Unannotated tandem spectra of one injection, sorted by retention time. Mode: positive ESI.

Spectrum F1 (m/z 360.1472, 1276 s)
324.2309 6
342.2418 100
343.2428 22

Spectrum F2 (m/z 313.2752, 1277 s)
91.0517 36
95.0424 94
97.0600 48
102.0521 100
105.0644 28
109.1280 37
111.0437 50
114.0920 35
120.0654 33
121.0559 38
125.0924 32
129.0729 37
130.0312 51
254.0631 44
267.1940 34
275.2251 33
276.2408 70
277.2201 73
279.2298 37
281.2069 38
294.1230 24
294.2317 59
295.2380 30
298.2460 36
299.2510 28
310.7843 23
311.0888 26
311.2116 32

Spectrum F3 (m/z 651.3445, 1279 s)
251.1114 8
269.1245 9
271.2198 8
285.2433 13
287.1290 12
288.1438 8
293.1137 6
316.1166 8
337.2252 6
338.1012 13
339.2424 17
354.2784 17
355.2683 7
360.2176 7
367.1110 18
381.2513 17
394.2185 8
397.2637 11
422.1445 8
435.2312 7
481.4248 7
498.2440 8
513.2123 7
633.3191 8
634.3249 7
635.2687 7
649.4017 8
651.3424 100

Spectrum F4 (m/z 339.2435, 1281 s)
91.0509 17
95.0434 12
96.0499 21
100.0726 17
105.0715 17
109.0943 21
110.0554 11
112.0746 20
116.1096 16
119.0742 11
126.0930 15
144.0647 17
264.0165 17
275.2272 21
279.2045 13
285.2769 12
291.0880 19
295.1386 13
303.2264 23
310.1924 18
321.2263 31
321.3790 19
322.2435 11
323.0735 13
324.3288 13
337.1044 18
337.2385 24
339.2435 100

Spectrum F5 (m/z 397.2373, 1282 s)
88.0655 53
93.0670 53
98.0886 59
98.9656 59
107.0907 44
161.1313 48
262.1855 54
273.0376 51
283.0361 51
291.1884 46
295.0640 99
295.1823 49
307.1447 38
313.1315 46
316.2212 42
321.2068 40
333.2589 40
336.1880 65
339.2563 44
341.2761 56
359.2012 46
361.2291 40
362.2490 68
363.2245 84
377.3415 57
378.3124 38
379.2554 41
395.2521 100

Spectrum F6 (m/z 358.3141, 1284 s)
92.0516 5
93.0622 5
95.0859 5
104.0688 4
107.0801 9
114.0923 4
116.1029 10
128.1030 4
144.0485 5
147.1092 9
253.0903 4
273.0549 5
282.1808 5
285.2213 7
287.2645 5
295.0809 5
299.2143 8
305.2495 5
323.2643 25
324.2529 9
325.2555 4
327.2008 20
332.8195 5
341.2773 33
342.2416 100
343.1624 5
343.2525 8
358.3138 45

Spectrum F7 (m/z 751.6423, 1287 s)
323.2757 17
324.2735 6
341.2843 21
342.2830 5
358.3104 50
359.3135 15
376.3185 100
377.3215 26
378.3275 6
417.3485 10
418.3453 4
751.6325 27

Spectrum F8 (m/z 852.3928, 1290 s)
281.0937 6
301.1287 4
387.1671 8
399.3148 4
421.3024 100
422.3051 32
456.3024 6
540.3613 7
604.2729 5
852.3875 4

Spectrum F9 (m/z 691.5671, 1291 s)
102.0537 8
120.0627 10
298.2397 13
311.1030 4
316.2463 100
317.2502 21
421.3115 5

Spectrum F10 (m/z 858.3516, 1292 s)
271.1533 70
304.1732 59
329.1478 64
346.1930 67
360.0800 72
368.1338 100
373.1221 68
374.1937 58
379.1334 65
395.1519 85
401.2219 75
429.1635 70
431.2849 57
444.3169 64
455.1814 96
457.0413 64
473.2873 59
492.3561 78
494.2838 64
514.3365 67
534.3233 62
574.3390 62
618.2867 62
719.7265 70
777.3782 70
791.1473 58
811.4224 70
858.3635 61

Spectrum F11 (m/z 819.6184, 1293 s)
298.1452 4
307.1670 4
313.2657 6
316.1998 6
321.2193 4
355.0729 4
398.2433 4
408.2388 4
421.3019 100
421.7495 5
422.3071 44
423.2970 19
443.2236 7
447.2685 7
448.2337 4
452.1690 5
506.2526 4
521.1083 4
555.2106 4
597.2795 4
625.3522 7
643.4783 4
686.5278 4
775.4329 4

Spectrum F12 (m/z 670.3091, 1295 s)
271.2153 25
273.1434 32
285.2538 36
291.1195 45
292.1277 27
293.2175 27
299.2634 68
313.2779 30
319.1707 27
325.2818 38
345.1424 38
353.2511 32
371.1015 92
377.1595 77
398.1948 22
399.1725 27
409.1628 27
417.1497 100
421.3135 77
423.2985 58
426.2450 26
471.2613 23
481.4273 73
498.2423 27
518.1619 25
667.3619 60
668.3251 55
670.3051 99

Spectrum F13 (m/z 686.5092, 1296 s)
264.1021 16
297.1161 18
299.2590 24
307.2481 23
316.2527 26
317.2145 20
319.1820 29
325.2693 100
326.2758 37
330.2024 18
337.1919 35
344.2772 23
350.0758 18
373.2358 17
379.2488 20
400.1527 20
412.2832 24
417.1640 83
418.1635 29
476.2906 25
478.1831 19
499.2576 20
625.3867 16
651.4651 39
669.4472 23
670.3354 19
684.4729 21
686.5010 86

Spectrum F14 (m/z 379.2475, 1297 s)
95.0565 10
96.0618 9
105.0601 9
106.0623 7
107.0808 17
116.0407 7
118.0578 9
120.0422 35
128.0483 7
138.0464 8
144.1057 8
248.1580 10
253.1361 7
264.1955 8
275.1954 13
277.2106 7
278.2147 9
284.2057 9
292.2375 8
302.2162 53
303.2128 11
311.0123 9
320.2154 22
342.2831 20
343.2564 7
347.2511 9
377.2481 19
379.2465 100

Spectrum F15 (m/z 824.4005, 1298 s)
271.2249 51
283.2721 41
296.2928 50
327.1418 40
345.1525 52
346.1508 54
356.1730 49
361.1734 35
377.1902 75
397.2954 38
418.2595 35
421.3125 56
431.1939 100
433.1840 43
434.2037 42
441.2259 35
449.0697 37
455.3274 38
461.2531 45
463.2026 56
464.1964 36
517.2245 83
518.2401 61
550.2470 53
601.2122 40
604.2949 43
625.3377 38
636.2790 47

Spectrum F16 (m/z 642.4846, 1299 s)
287.2422 13
307.2706 14
325.2717 100
326.2820 21
339.1777 20
343.2826 41
346.1512 13
347.0986 15
348.1245 32
356.2717 13
375.1127 24
376.1177 16
402.0975 20
403.1278 32
448.1393 14
493.1565 17
515.1483 41
526.2578 17
589.4256 17
590.4400 14
607.4527 21
610.2839 28
623.2146 93
624.2303 62
625.2644 15
625.4415 27
639.3306 24
640.3068 34

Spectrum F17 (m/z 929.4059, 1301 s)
281.0933 35
282.0978 39
288.0169 31
295.1377 31
296.1374 41
297.1263 50
299.1035 51
300.1104 29
368.1490 50
381.1464 100
382.1663 35
383.1612 35
385.1436 32
386.1462 33
468.1846 51
469.2013 59
481.2377 34
483.2062 31
486.1909 34
487.1975 37
554.2371 31
567.2415 38
568.2268 47
602.2727 28
654.2582 35
741.3153 32
772.8320 49
827.3408 29

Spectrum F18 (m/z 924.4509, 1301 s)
281.0951 72
295.1208 73
299.1058 35
309.1291 25
367.1416 38
381.1523 100
385.1468 30
395.1700 43
420.9521 22
421.3422 27
445.2412 22
453.1674 25
467.1872 64
471.1703 31
481.2086 48
485.2131 50
532.2477 38
553.2230 41
567.2417 53
571.2407 33
619.2893 33
631.2725 27
651.3156 28
653.2761 74
752.7091 23
823.3780 30
825.3397 44
909.4150 49

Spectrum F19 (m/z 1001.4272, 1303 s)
281.0992 11
295.1180 5
367.1371 13
368.1410 4
381.1505 12
385.1489 7
453.1743 13
467.1868 14
468.1937 5
471.1808 8
539.2042 7
540.2139 4
553.2232 16
554.2252 7
557.2179 9
558.2210 5
639.2610 13
640.2673 6
643.2564 6
644.2571 4
725.2970 9
726.2928 5
729.2923 4
811.3345 7
812.3415 5
897.3572 4
898.3762 4
1001.4194 100

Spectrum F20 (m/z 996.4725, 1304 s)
155.0705 29
281.0956 8
345.1493 10
359.1688 7
367.1379 10
381.1480 10
385.1426 7
431.1871 8
445.2031 9
453.1725 11
467.1869 10
471.1834 8
517.2255 10
518.2253 6
531.2427 9
539.2059 6
553.2263 13
557.2205 6
603.2601 8
604.2650 6
617.2744 10
618.2881 6
639.2602 15
725.2963 8
811.3328 8
979.4360 9
980.4387 11
996.4646 100

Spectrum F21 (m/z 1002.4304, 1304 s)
281.0975 7
295.1134 4
367.1376 9
368.1313 4
381.1519 8
382.1567 4
385.1455 4
453.1689 6
454.1714 5
467.1836 8
468.1925 7
469.1939 3
471.1785 5
539.2063 4
540.2086 3
553.2271 9
554.2255 7
557.2278 4
558.2326 3
639.2606 5
640.2614 7
658.2697 3
725.3028 4
726.2991 6
730.2958 3
812.3266 6
813.3442 3
1002.4221 100

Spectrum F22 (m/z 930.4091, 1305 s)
299.2123 48
315.1628 44
341.2721 100
378.1978 52
382.1593 72
389.1108 52
393.0838 49
402.2492 49
415.1948 47
427.2567 43
467.2108 43
480.4789 41
512.2654 49
518.1057 47
526.2992 47
538.2147 52
550.9625 48
580.2225 41
594.1688 41
603.2592 48
640.2328 53
672.1125 46
740.3093 41
748.1726 44
750.3226 46
802.4075 55
826.3242 45
916.4905 68

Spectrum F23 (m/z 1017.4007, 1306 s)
311.0882 3
370.1609 2
383.1072 4
397.1226 5
453.1585 2
469.1767 2
483.1594 5
484.1693 3
501.1594 2
555.1848 5
569.1961 4
570.2015 2
571.2038 2
573.2063 3
643.2111 3
655.2266 11
656.2394 3
659.2281 4
673.2468 3
741.2727 4
744.2717 3
747.3061 3
759.2705 3
827.3170 4
846.3059 3
913.3268 3
914.3531 3
1017.3925 100

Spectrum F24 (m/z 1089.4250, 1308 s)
383.1108 2
389.1234 3
401.1139 2
469.1402 6
487.1495 2
555.1825 8
556.1786 1
573.1951 5
574.2045 2
641.2225 8
642.2166 2
659.2290 7
660.2343 2
727.2602 9
728.2533 3
745.2559 5
746.2618 2
813.2877 6
814.2826 2
831.3047 3
832.3104 2
899.3231 3
917.3502 2
985.3640 3
986.3730 1
1003.3698 2
1004.3804 1
1089.4150 100

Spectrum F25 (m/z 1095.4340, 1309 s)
155.0668 4
303.0804 23
321.0899 9
389.1180 53
390.1225 9
407.1291 25
453.1723 5
475.1552 47
476.1585 10
493.1665 27
494.1722 5
539.2090 4
561.1884 32
562.1885 15
579.2039 28
580.2067 5
625.2374 6
647.2296 22
648.2286 12
665.2469 12
666.2399 10
733.2673 11
751.2667 11
752.2755 5
837.2932 6
1092.4088 5
1093.4457 6
1095.4211 100

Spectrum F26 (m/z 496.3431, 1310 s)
98.9824 43
102.0512 45
107.9679 17
124.9418 17
124.9983 100
130.0535 19
156.0930 24
261.1419 22
284.1121 17
286.2351 21
299.2740 48
316.2607 20
329.1364 21
353.2378 28
355.2742 21
372.2573 29
380.1425 40
392.2872 23
402.3302 18
405.2648 18
417.2512 25
437.1869 19
443.3093 18
462.3092 20
467.2734 18
480.3460 32
494.2597 18
496.3428 96

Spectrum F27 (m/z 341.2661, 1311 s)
98.0497 39
103.0544 40
107.0740 44
109.0981 100
111.0731 29
121.0433 10
141.1169 19
268.2107 29
275.2036 19
282.0030 8
282.0922 12
283.2663 26
287.2323 18
291.1421 37
293.2049 20
303.2594 26
305.1404 20
305.2289 27
305.7076 12
307.1734 42
309.2540 30
310.1117 35
319.0312 22
325.1196 22
339.1288 52
339.4171 11
341.2693 99

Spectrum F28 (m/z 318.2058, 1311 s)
54.0316 4
81.9359 14
97.0988 15
101.0808 9
105.0634 11
106.0612 16
120.0357 16
135.0658 8
271.1277 15
275.0841 5
281.2368 10
284.2379 13
299.2200 12
300.1878 41
302.0963 9
316.1163 100
316.3310 12

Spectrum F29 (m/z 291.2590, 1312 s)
67.9339 24
107.0828 26
109.0834 26
117.0632 25
120.0948 5
130.0342 5
137.1321 34
138.0998 38
157.9113 10
255.1925 26
272.1549 20
273.1921 25
274.1714 21
289.2235 100

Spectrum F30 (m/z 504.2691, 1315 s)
102.9142 11
105.0666 26
117.0577 12
275.1970 12
276.1562 10
287.2013 12
296.2378 11
299.2068 11
305.2073 11
313.2813 11
316.1140 12
341.2600 52
348.1480 16
363.2529 40
364.2551 16
371.2015 11
374.1611 11
375.2434 23
377.2490 12
428.3162 18
461.2260 100
462.2170 14
464.2081 10
471.2982 16
486.2495 16
487.2928 14
502.2451 11
504.2656 55

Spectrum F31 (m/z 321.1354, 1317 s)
95.0429 23
97.0263 49
102.1400 14
109.0638 21
110.0278 23
111.0415 36
113.0675 26
114.0635 19
120.0792 20
125.0228 34
126.0412 23
133.1230 24
139.0734 28
151.0709 20
155.0664 41
167.0627 23
196.0924 21
270.1927 19
276.1200 22
279.1451 18
281.1582 21
283.2690 19
287.2014 17
300.1563 18
301.2130 17
305.2320 24
311.0735 16
319.1826 100

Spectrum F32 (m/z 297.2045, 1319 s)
89.0333 62
95.0862 57
97.0933 66
101.9465 64
104.0454 79
105.0843 100
107.0797 95
109.0950 50
120.0438 85
123.1120 64
259.1976 83
262.1885 57
263.1929 40
264.0168 40
282.9416 28

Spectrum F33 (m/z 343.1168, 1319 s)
95.0813 85
97.0503 80
105.0697 48
107.0620 51
110.0293 59
111.0431 62
123.1192 64
125.9976 49
127.1109 46
167.0704 48
167.1284 59
253.1258 62
257.0906 46
263.2392 48
265.1696 65
268.1237 55
277.2087 100
283.2589 45
303.9734 54
308.1685 77
309.2275 42
321.9277 52
324.3695 45
325.1387 55
325.2334 65
326.3420 57
327.1212 48
341.3228 58

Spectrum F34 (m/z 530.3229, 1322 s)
77.0143 9
91.0476 9
94.0599 20
107.0427 11
120.0803 87
121.0631 7
124.9996 32
130.0511 8
138.0836 13
267.1582 7
271.2339 21
277.2104 7
287.1582 10
303.2269 8
305.2290 7
348.1036 8
389.2679 43
390.2640 21
395.1555 7
428.2029 7
467.2434 8
482.1564 7
491.1025 9
512.3099 26
513.2887 10
528.1010 8
528.2737 11
530.3159 100

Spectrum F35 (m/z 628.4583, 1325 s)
261.1547 8
278.0651 7
285.2245 8
286.2410 7
289.1320 8
295.2652 7
313.3364 7
329.0930 14
338.2438 7
341.1087 11
355.1966 8
356.1790 9
372.2173 10
374.2503 7
384.4194 8
387.1842 8
389.2117 7
396.2793 7
400.2003 8
418.2576 9
490.1310 10
549.1726 7
601.1622 9
612.2865 8
621.7854 7
626.1599 12
626.3934 14
628.4512 100

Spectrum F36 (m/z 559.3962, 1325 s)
98.0909 14
108.0708 3
109.1257 3
120.0389 3
250.1178 3
255.1024 3
264.0282 3
279.2023 3
281.3041 3
286.2518 4
298.1098 3
299.9903 3
319.2357 4
364.1482 3
381.1097 3
391.1924 5
397.3325 4
401.1108 3
406.1764 4
424.1150 3
425.1622 3
442.3262 13
443.3307 10
481.0646 3
525.1270 3
541.1793 3
557.2154 3
559.3879 100

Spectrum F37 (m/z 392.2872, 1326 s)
132.0412 7
298.2184 14
299.2114 8
316.2253 100
317.2382 21

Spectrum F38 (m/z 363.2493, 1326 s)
99.0400 11
105.0600 18
107.0914 13
109.0967 13
119.0270 10
121.1034 13
159.0738 11
185.1589 14
196.9872 9
265.1655 13
269.2133 14
282.0473 11
286.2156 10
287.0588 12
289.1583 12
289.2202 11
304.2127 10
306.2394 13
308.2976 12
315.2472 13
318.1081 12
325.2406 12
326.2591 14
329.2436 11
331.1113 10
344.2282 10
345.1920 12
363.2483 100

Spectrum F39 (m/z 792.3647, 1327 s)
91.0532 15
95.0750 12
96.9522 12
259.0952 14
264.0352 13
279.9940 13
327.1511 20
354.0720 14
386.2422 17
403.1583 13
411.1312 16
423.2134 12
426.1014 13
437.2084 12
453.3094 13
454.2289 15
499.1964 19
517.2159 27
523.0302 13
550.2296 18
551.2499 12
552.2470 13
585.2689 15
605.5560 100
606.5558 33
677.4028 15
709.3283 23
792.3578 92

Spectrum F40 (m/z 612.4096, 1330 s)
107.0805 56
265.2006 75
285.2005 68
287.2195 68
297.2732 59
313.1406 72
327.0957 73
328.2185 58
348.0804 60
355.0609 62
365.2421 60
367.1787 59
398.1602 61
398.2536 60
431.0549 58
432.2900 59
437.2029 79
448.2845 75
459.3668 72
476.2838 84
482.7123 55
483.2905 56
498.1311 58
567.3274 62
596.3863 82
608.3776 100
610.2288 60
610.3757 71

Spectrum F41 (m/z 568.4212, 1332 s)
337.2496 5
355.2624 100
356.2641 29
373.2729 28
374.2740 9
515.3662 7

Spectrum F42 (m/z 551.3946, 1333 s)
105.0656 6
109.0956 6
131.0821 8
355.2636 100
356.2676 34
373.2696 17
374.2690 5
411.2565 5
412.2414 5
415.2175 5
416.2331 6
535.2200 4
535.3455 5

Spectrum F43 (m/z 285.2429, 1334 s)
111.1296 65
130.0864 49
131.0241 54
268.2187 58
270.2049 100

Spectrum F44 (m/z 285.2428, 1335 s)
92.9141 21
95.0810 100
97.0972 21
101.0581 23
102.9695 4
104.9926 11
129.0651 30
180.2323 17
208.0779 17
259.9561 13
260.0576 26
268.1493 14
268.2785 28
270.1434 17

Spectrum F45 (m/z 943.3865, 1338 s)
271.2283 82
282.1040 51
286.2508 54
315.0635 32
342.1218 51
348.1463 27
367.1272 65
368.1567 39
385.1836 34
427.1532 54
433.2241 56
441.2049 30
453.1669 44
454.1606 38
455.1544 44
489.3013 27
490.2606 100
494.2597 31
498.2321 32
537.2172 25
540.2020 51
541.2092 34
545.3086 31
599.3074 27
712.2700 26
713.3268 28
754.4523 29
919.4344 27

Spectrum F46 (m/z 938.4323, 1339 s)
271.2313 49
285.2466 14
293.1616 14
295.2874 14
306.1969 13
341.1953 15
344.1075 15
346.1725 15
360.9648 14
367.1346 85
385.2092 13
389.1020 15
400.2689 13
443.1782 14
453.1675 100
456.3007 14
467.2520 13
479.2339 28
501.2105 14
539.2115 29
599.2131 18
625.2416 42
640.1380 15
685.2592 20
711.2914 33
718.1891 15
797.3237 21
923.4476 14

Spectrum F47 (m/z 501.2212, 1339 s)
109.0833 4
119.1112 3
120.0452 4
271.2344 5
272.2060 5
273.2063 10
283.2240 4
285.2451 20
287.2538 4
288.1904 3
291.1585 4
296.1118 3
345.1335 3
346.2996 3
356.2686 4
370.1334 6
381.1085 5
410.1689 4
429.2025 3
432.2969 9
459.3060 4
476.3813 3
481.3110 3
482.3311 4
486.1412 3
498.5199 3
499.2775 13
501.2212 100

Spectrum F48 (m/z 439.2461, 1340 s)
98.9780 20
101.0727 6
103.0436 6
110.0981 10
264.0837 5
276.1690 6
280.1932 5
285.2397 97
286.0949 7
286.2395 35
287.2380 7
288.0843 6
288.1730 5
289.0829 6
300.0979 6
310.1022 5
324.3274 10
350.1944 8
365.2196 5
380.3496 5
392.2081 5
405.2426 5
420.2655 100
421.2680 39
422.1020 6
422.2520 9
424.2832 8
437.2586 7

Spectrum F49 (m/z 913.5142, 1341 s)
279.1953 7
285.2441 97
286.2458 100
287.2448 61
310.2325 7
318.1024 8
351.0727 11
357.0114 8
384.2850 7
391.2007 7
401.2802 7
422.2115 8
429.2510 7
439.2398 15
440.2531 18
444.4613 7
453.1587 8
460.2360 10
479.2478 25
490.2864 7
501.2305 8
531.1901 9
564.3220 8
568.1638 7
643.4686 8
652.1786 7
686.0875 9
897.3954 8

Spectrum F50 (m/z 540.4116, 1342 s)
105.0568 29
111.0403 28
117.0839 40
128.0646 28
148.0829 32
157.1132 27
265.1824 33
271.2202 99
272.2506 26
273.1967 31
285.2479 100
341.2426 28
349.2570 32
363.2303 25
376.1465 27
396.1516 26
403.3289 32
426.0920 32
427.1349 26
460.4315 32
497.2648 27
503.3583 28
519.7706 28
520.1523 43
521.3159 39
523.3694 69
538.2951 36
538.5505 28

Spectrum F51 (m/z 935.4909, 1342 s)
126.0851 8
137.0126 10
274.1996 10
285.2581 23
287.2482 12
313.2598 8
336.0650 9
353.3090 8
356.1787 9
359.1593 9
387.1580 15
431.1800 9
473.2034 14
479.2437 90
479.4375 9
480.2361 100
481.2447 29
486.2896 8
501.2110 9
517.5820 9
518.2025 15
518.3193 27
553.3159 9
585.0696 8
592.2590 8
645.2727 8
653.1482 8
915.7601 10

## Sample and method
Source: Bacteria (unidentified marine isolate)
Acquired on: micrOTOF-Q II
Preparation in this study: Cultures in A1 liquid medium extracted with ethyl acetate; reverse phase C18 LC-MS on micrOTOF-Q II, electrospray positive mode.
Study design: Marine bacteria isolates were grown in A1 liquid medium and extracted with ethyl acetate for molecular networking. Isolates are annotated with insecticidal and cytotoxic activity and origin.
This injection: method: C18 reverse phase, ESI positive, micrOTOF-Q II; medium: A1 liquid medium; extract: ethyl acetate; insecticidal activity class: B; material: bacterial culture extract
Project: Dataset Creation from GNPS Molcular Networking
